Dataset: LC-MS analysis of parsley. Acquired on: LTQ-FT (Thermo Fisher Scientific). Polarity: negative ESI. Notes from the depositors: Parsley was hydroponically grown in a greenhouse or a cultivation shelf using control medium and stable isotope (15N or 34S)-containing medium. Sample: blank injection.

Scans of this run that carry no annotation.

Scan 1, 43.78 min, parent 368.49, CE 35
strong (>30%): 272.03 325.02 219.94 323.88 321.87 332.22 350.86 330.13 339.03 337.87

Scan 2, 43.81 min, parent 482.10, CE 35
strong (>30%): 472.62 435.88 421.54 374.09 438.23 417.54
medium (5-30%): 443.98 292.13 451.05 463.34

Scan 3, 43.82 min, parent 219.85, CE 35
strong (>30%): 201.08 201.98

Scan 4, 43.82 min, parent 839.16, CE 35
strong (>30%): 795.17 793.89 824.97 467.00 779.36
medium (5-30%): 710.87 759.44

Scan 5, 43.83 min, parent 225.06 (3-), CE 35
strong (>30%): 207.04
medium (5-30%): 208.96
weak (<5%): 178.95

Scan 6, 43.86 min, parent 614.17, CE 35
strong (>30%): 529.95 551.89 596.96 566.23 585.86 587.47 568.28 532.14 596.19 272.33

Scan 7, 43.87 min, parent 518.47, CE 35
strong (>30%): 449.94 518.83 499.91 497.45 471.62 491.34 472.77 500.79 474.04
medium (5-30%): 516.79

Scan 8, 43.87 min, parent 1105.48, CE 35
strong (>30%): 1038.57 1105.24 1087.51 1086.19
medium (5-30%): 951.37 891.74 1097.83

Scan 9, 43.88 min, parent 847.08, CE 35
strong (>30%): 771.58 816.25 800.55 777.16
medium (5-30%): 498.44 828.27 802.34 799.52 582.99 789.96

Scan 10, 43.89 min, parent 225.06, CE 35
strong (>30%): 207.02
medium (5-30%): 209.10

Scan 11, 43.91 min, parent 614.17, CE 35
strong (>30%): 604.20 552.69 518.17 583.89 495.85 489.35 517.22
medium (5-30%): 532.16 555.15 588.25

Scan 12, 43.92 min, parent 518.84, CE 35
strong (>30%): 473.19 428.56 516.86 501.06 434.28 425.95
medium (5-30%): 446.06 472.32 178.70 482.96

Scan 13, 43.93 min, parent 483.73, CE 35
strong (>30%): 437.12 440.38
medium (5-30%): 336.71 419.05 466.11 311.07 460.97 438.95 474.06 469.70

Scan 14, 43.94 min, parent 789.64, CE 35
strong (>30%): 743.55 745.98 771.19
medium (5-30%): 748.77 751.92 761.83 695.69 771.93 718.22

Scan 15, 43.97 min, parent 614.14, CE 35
strong (>30%): 567.88 595.91 604.82 569.91 530.19 605.59 546.89 540.08 583.72
medium (5-30%): 613.82

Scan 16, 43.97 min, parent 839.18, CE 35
strong (>30%): 792.52
medium (5-30%): 820.61 802.92 807.69

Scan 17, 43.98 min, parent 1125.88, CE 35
strong (>30%): 1095.26

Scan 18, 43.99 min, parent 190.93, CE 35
strong (>30%): 146.86
medium (5-30%): 173.04

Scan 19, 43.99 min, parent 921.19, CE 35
strong (>30%): 635.87 903.02 857.44
medium (5-30%): 875.05 880.60

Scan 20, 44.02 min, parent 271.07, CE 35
strong (>30%): 225.06
medium (5-30%): 252.96

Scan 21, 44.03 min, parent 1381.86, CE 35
strong (>30%): 1337.22

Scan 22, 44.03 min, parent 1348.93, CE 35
strong (>30%): 1348.84

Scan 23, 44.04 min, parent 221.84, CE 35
strong (>30%): 203.76 203.15
medium (5-30%): 133.04 177.27 221.92 176.16 148.93 204.39
weak (<5%): 205.46 133.72

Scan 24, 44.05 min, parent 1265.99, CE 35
strong (>30%): 1230.39
medium (5-30%): 1106.15 1006.57

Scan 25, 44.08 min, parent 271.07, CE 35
strong (>30%): 225.04
medium (5-30%): 252.87
weak (<5%): 227.06

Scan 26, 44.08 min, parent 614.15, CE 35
strong (>30%): 567.85 596.13 614.05 590.67
medium (5-30%): 591.68 604.92 433.43 596.81 315.18 594.14

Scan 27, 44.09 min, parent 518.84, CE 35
strong (>30%): 501.29 509.70 472.98 479.21 500.32 483.38
medium (5-30%): 518.75 262.14 428.84 475.93

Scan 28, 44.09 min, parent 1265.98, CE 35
strong (>30%): 1105.96 1242.68 1141.70
medium (5-30%): 1191.67 1224.56

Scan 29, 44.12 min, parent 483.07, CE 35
strong (>30%): 437.10 464.69 334.49 214.31 465.62 463.44 474.08 451.04 446.76 436.19

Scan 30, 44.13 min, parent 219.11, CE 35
strong (>30%): 201.08
medium (5-30%): 201.88 175.07

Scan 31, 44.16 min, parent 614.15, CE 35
strong (>30%): 569.33 577.68 595.85
medium (5-30%): 596.90 549.96 438.78 539.80 558.72 590.04 551.13

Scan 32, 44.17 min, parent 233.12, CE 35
strong (>30%): 215.14
medium (5-30%): 188.87 217.00
weak (<5%): 233.21

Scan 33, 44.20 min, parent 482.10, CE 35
strong (>30%): 435.91 418.09 452.51 464.04 438.32 333.14 386.07 464.95 398.87 473.91

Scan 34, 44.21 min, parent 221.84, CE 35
strong (>30%): 203.98 203.21 177.75
medium (5-30%): 205.15 173.89 176.61 85.16
weak (<5%): 201.53 179.05

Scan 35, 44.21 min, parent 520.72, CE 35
strong (>30%): 484.29 475.05 502.76
medium (5-30%): 433.01 393.29 474.06 458.05 511.67 317.24 411.29

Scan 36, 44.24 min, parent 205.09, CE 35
strong (>30%): 187.11

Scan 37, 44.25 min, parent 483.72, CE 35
strong (>30%): 437.19 466.22 438.22 447.70
medium (5-30%): 425.10 465.42 339.98 410.20 415.44 372.97

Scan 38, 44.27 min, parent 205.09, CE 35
strong (>30%): 187.02

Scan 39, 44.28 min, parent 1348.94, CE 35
strong (>30%): 1348.07

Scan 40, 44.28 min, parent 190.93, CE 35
strong (>30%): 146.87
weak (<5%): 173.08

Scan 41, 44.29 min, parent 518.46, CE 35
strong (>30%): 500.57 472.01
medium (5-30%): 491.26 448.24 475.00 516.81 482.14 518.76 449.81 474.18

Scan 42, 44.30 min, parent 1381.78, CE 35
strong (>30%): 1363.39

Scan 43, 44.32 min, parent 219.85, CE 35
strong (>30%): 201.06 201.92
medium (5-30%): 203.03

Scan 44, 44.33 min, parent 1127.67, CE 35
strong (>30%): 905.69 1122.93 1042.44

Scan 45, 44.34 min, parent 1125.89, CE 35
strong (>30%): 1081.29 1055.91 1107.48 1080.01 1019.87
medium (5-30%): 1071.72

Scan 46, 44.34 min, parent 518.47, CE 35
strong (>30%): 472.01 500.93 499.85 410.96 474.89 439.10 457.99 346.21 456.21 480.64

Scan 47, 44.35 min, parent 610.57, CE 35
strong (>30%): 593.12 590.97 601.03 601.86 567.85 514.15
medium (5-30%): 556.17 539.39 602.80 300.15

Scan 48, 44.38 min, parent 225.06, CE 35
strong (>30%): 207.11

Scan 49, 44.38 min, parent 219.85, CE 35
strong (>30%): 201.11 202.08

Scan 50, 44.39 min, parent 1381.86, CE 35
strong (>30%): 1382.01

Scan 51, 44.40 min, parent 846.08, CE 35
strong (>30%): 828.70 809.51 815.87 728.26 660.81 602.29 687.70
medium (5-30%): 331.96 799.79 773.39

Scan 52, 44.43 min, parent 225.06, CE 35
strong (>30%): 207.04
weak (<5%): 178.94

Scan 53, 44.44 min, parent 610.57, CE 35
strong (>30%): 592.21 593.02 596.74 566.77 564.14 565.88 564.93 543.15 473.92
medium (5-30%): 552.92

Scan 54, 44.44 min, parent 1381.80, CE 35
strong (>30%): 1363.46

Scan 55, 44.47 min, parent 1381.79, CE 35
strong (>30%): 1378.86 1253.40
medium (5-30%): 1363.38

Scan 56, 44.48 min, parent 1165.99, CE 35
strong (>30%): 1006.35 1005.53 906.25
medium (5-30%): 1165.74

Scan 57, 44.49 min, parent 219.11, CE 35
strong (>30%): 201.07
medium (5-30%): 203.20 201.87

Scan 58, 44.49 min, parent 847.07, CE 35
strong (>30%): 798.40 815.23 837.82 818.56 785.23 838.52
medium (5-30%): 771.16 824.65

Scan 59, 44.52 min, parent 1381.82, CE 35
strong (>30%): 1353.82 1006.53 1381.76 1362.67

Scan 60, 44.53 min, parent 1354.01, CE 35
strong (>30%): 1307.33

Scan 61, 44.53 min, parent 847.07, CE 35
strong (>30%): 321.31 829.10 811.60 815.73 705.54 802.42 779.44
medium (5-30%): 758.87 810.54 824.58

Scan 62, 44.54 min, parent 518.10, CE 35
strong (>30%): 472.19 474.70 495.02 399.96
medium (5-30%): 456.81 446.07 449.94 475.63 434.09 473.66

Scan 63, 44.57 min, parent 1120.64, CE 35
strong (>30%): 1112.05 1100.47 1101.92 1083.56
medium (5-30%): 1074.77

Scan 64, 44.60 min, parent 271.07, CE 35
strong (>30%): 225.03
medium (5-30%): 253.04

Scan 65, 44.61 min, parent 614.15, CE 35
strong (>30%): 595.94 569.00
medium (5-30%): 582.77 605.23 568.00 570.95 598.65 604.53 540.02 528.32

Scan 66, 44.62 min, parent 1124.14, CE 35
strong (>30%): 917.43 947.42 953.43

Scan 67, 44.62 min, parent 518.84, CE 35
strong (>30%): 497.01 501.07 496.28 474.02 473.08 451.21 482.59 481.21
medium (5-30%): 446.51 491.31

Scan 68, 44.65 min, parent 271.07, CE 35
strong (>30%): 225.13
medium (5-30%): 252.90 227.05
weak (<5%): 234.86

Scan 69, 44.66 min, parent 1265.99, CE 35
strong (>30%): 1105.94 1234.49 1247.62
medium (5-30%): 1255.98

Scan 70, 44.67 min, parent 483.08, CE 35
strong (>30%): 437.06 474.67
medium (5-30%): 464.72 482.95 392.83 404.43 315.33 439.56 387.13 473.75

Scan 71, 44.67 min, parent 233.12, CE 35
strong (>30%): 215.16
medium (5-30%): 188.88
weak (<5%): 233.21

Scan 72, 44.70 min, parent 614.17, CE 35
strong (>30%): 596.07 604.43 345.32 605.88 596.96 569.19 508.30 522.40 464.86 402.17

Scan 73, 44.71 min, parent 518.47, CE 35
strong (>30%): 509.63 472.84 482.03 474.80
medium (5-30%): 499.81 374.17 397.41 501.09 421.26 478.28

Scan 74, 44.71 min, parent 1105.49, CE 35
strong (>30%): 1088.00
medium (5-30%): 894.12 1062.39

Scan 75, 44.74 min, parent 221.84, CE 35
strong (>30%): 203.69
medium (5-30%): 177.98
weak (<5%): 174.92 205.23 201.12

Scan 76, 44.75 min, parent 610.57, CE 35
strong (>30%): 601.50 593.08 542.96 593.95 363.34
medium (5-30%): 564.81 446.48 610.89 531.15 537.21

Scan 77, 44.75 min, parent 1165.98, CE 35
strong (>30%): 1006.07 1112.27
medium (5-30%): 1147.24 906.32 1148.13 1130.49 1097.12

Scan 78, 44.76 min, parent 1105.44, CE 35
strong (>30%): 1085.63 844.14 1105.60
medium (5-30%): 743.84

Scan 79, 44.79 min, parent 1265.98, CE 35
strong (>30%): 1105.97
medium (5-30%): 1243.75 1238.46 1244.37 1250.96 824.15

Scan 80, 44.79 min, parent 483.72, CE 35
strong (>30%): 436.97 465.99
medium (5-30%): 439.91 437.95 451.41 461.04 410.31 462.15 415.22 447.08

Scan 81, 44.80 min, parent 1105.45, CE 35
strong (>30%): 1085.89 1068.90
medium (5-30%): 793.99 1105.23

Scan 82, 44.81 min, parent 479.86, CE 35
strong (>30%): 436.18 434.00 459.23 463.11 452.54 457.24
medium (5-30%): 444.38 361.07 448.15 471.12

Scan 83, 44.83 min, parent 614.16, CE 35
strong (>30%): 595.95 596.65 571.03
medium (5-30%): 573.92 581.28 606.07 569.05 529.98 528.20 410.96

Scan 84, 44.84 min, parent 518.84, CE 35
strong (>30%): 501.66 500.56 462.78 473.35 263.20 482.14
medium (5-30%): 446.23 477.24 427.17 244.32

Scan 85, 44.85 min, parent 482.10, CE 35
strong (>30%): 473.00 436.14 464.12 221.94 392.04 437.99 445.17 435.05 481.76 353.11

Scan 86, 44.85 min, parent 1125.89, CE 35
strong (>30%): 1107.79 1073.43 1104.19
medium (5-30%): 1108.51

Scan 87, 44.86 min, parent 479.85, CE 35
strong (>30%): 433.12 434.12 471.21 443.25 461.32 436.40 326.37
medium (5-30%): 435.47 394.00 374.25

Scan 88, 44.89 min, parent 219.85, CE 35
strong (>30%): 201.11 202.08
weak (<5%): 203.35

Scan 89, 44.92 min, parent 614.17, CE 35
strong (>30%): 595.93 605.04
medium (5-30%): 569.70 529.08 568.15 546.03 498.57 556.79 403.06 597.15

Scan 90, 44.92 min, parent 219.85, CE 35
strong (>30%): 201.15 202.10
medium (5-30%): 175.06

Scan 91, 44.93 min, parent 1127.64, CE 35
strong (>30%): 1117.08

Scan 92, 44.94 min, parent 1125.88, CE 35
strong (>30%): 1125.37

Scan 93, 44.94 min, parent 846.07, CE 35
strong (>30%): 827.99 733.27 678.58 777.96 809.67 799.85 813.82 790.24
medium (5-30%): 701.11 802.80

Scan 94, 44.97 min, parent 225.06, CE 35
strong (>30%): 207.04

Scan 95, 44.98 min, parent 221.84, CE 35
strong (>30%): 203.95 203.14
medium (5-30%): 221.89 177.99
weak (<5%): 179.16

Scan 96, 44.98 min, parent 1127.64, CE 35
strong (>30%): 1091.34 1069.92 1054.60
medium (5-30%): 1109.24 1011.49

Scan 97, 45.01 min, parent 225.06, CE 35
strong (>30%): 207.09

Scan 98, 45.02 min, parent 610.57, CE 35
strong (>30%): 564.15 565.03 595.95 550.82 549.09 592.72 569.93 601.28 525.04 181.30

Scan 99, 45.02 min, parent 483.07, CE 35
strong (>30%): 464.79 436.93 402.95 387.30
medium (5-30%): 445.39 440.10 465.40 439.14 466.04 377.14

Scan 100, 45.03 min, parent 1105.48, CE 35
strong (>30%): 1086.61 1058.83 724.19 1052.22 1095.97 894.28
